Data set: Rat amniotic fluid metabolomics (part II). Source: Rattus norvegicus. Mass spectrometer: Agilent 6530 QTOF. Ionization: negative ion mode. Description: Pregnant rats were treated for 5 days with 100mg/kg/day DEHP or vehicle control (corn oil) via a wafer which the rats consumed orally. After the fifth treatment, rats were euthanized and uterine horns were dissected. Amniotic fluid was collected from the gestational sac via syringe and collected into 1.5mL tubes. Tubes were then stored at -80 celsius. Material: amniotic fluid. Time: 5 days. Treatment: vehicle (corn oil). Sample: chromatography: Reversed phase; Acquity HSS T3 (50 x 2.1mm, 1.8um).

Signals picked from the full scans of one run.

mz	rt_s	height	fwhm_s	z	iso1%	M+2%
260.981	38	1.4e4	4	-	-	-
444.674	38	1.3e4	4	-	-	-
386.715	38	1.2e4	5	-	-	-
384.718	38	1.2e4	7	-	-	-
560.592	38	1.2e4	5	-	-	-
258.983	38	1.1e4	4	-	-	-
442.678	38	1.1e4	5	-	-	-
502.633	38	1.0e4	5	-	-	-
324.762	38	9.7e3	7	-	-	-
272.795	38	9.3e3	9	-	-	-
562.589	38	9.2e3	4	-	-	-
61.990	38	8.4e3	4	-	-	-
558.595	38	8.1e3	4	-	-	-
504.630	38	7.7e3	5	-	-	-
500.635	38	7.7e3	4	-	-	-
446.671	38	7.2e3	6	-	-	-
330.754	38	7.0e3	7	-	-	-
794.424	38	6.3e3	4	-	-	-
796.420	38	6.1e3	5	-	-	-
388.713	38	5.6e3	7	-	-	-
382.721	38	5.3e3	7	-	-	-
564.585	38	5.0e3	4	-	-	-
618.553	38	4.6e3	4	-	-	-
620.546	38	4.3e3	5	-	-	-
440.682	38	3.9e3	6	-	-	-
135.031	39	5.6e5	4	-	-	-
356.120	39	4.0e4	3	-	-	-
150.886	39	2.9e4	7	-	-	-
152.883	39	2.9e4	7	-	-	-
130.062	39	2.6e4	3	-	-	-
210.842	39	2.3e4	7	-	-	-
208.845	39	2.0e4	7	-	-	-
162.839	39	1.3e4	3	-	-	-
212.839	39	1.1e4	7	-	-	-
154.881	39	1.0e4	7	-	-	-
955.972	39	1.0e4	16	1	26	36
88.041	39	9.3e3	5	-	-	-
283.953	39	6.6e3	3	-	-	-
305.935	39	5.9e3	3	-	-	-
281.955	39	5.7e3	3	-	-	-
303.939	39	5.6e3	3	-	-	-
515.788	39	5.2e3	3	-	-	-
517.784	39	4.7e3	3	-	-	-
339.913	39	4.7e3	3	-	-	-
308.913	39	4.5e3	3	-	-	-
457.830	39	4.3e3	3	-	-	-
284.775	39	4.0e3	7	-	-	-
164.836	39	4.0e3	3	-	-	-
633.702	39	4.0e3	3	-	-	-
459.826	39	3.9e3	3	-	-	-
368.863	39	3.9e3	3	-	-	-
256.059	40	1.4e5	4	1	9	35
149.045	40	8.0e4	4	-	-	-
254.982	40	4.0e4	3	1	8	7
377.087	40	1.6e4	4	-	-	-
347.075	40	1.5e4	3	-	-	-
160.842	40	1.5e4	3	-	-	-
185.022	40	1.4e4	3	-	-	-
293.054	40	9.9e3	4	-	-	-
229.048	40	8.4e3	4	-	-	-
308.098	40	8.1e3	4	-	-	-
300.035	40	8.0e3	5	-	-	-
207.050	40	7.1e3	3	-	-	-
379.086	40	6.6e3	4	-	-	-
285.081	40	5.3e3	3	-	-	-
369.116	40	4.8e3	3	-	-	-
435.044	40	4.1e3	3	-	-	-
114.055	40	3.6e3	3	-	-	-
199.038	40	2.0e5	3	1	7	32
133.014	40	7.1e4	3	1	5	-
119.035	40	4.3e4	3	1	6	-
146.046	40	3.9e4	3	-	-	-
155.010	40	2.9e4	3	-	-	-
144.030	40	2.0e4	3	-	-	-
269.056	40	1.8e4	3	1	10	-
126.019	40	5.4e3	3	-	-	-
240.062	40	4.9e3	3	-	-	-
349.071	40	4.8e3	3	-	-	-
162.977	40	4.7e3	4	-	-	-
115.004	40	4.1e3	4	-	-	-
237.014	40	4.1e3	3	-	-	-
204.003	40	3.7e3	4	-	-	-
112.040	41	2.2e4	3	-	-	-
190.018	41	1.6e4	3	-	-	-
247.977	41	5.3e3	5	-	-	-
105.019	41	4.0e4	4	-	-	-
144.966	41	2.3e4	3	-	-	-
101.024	41	1.4e4	3	-	-	-
140.995	41	1.3e4	3	-	-	-
260.885	41	5.3e3	3	-	-	-
116.035	41	4.4e3	3	-	-	-
145.013	42	6.7e4	3	-	-	-
87.009	42	2.8e4	4	1	4	-
174.040	42	1.2e4	3	-	-	-
146.963	42	8.5e3	3	-	-	-
202.924	42	7.8e3	3	-	-	-
204.921	42	5.4e3	4	-	-	-
262.881	42	4.6e3	3	-	-	-
142.992	42	4.1e3	4	-	-	-
204.966	42	3.6e3	2	-	-	-
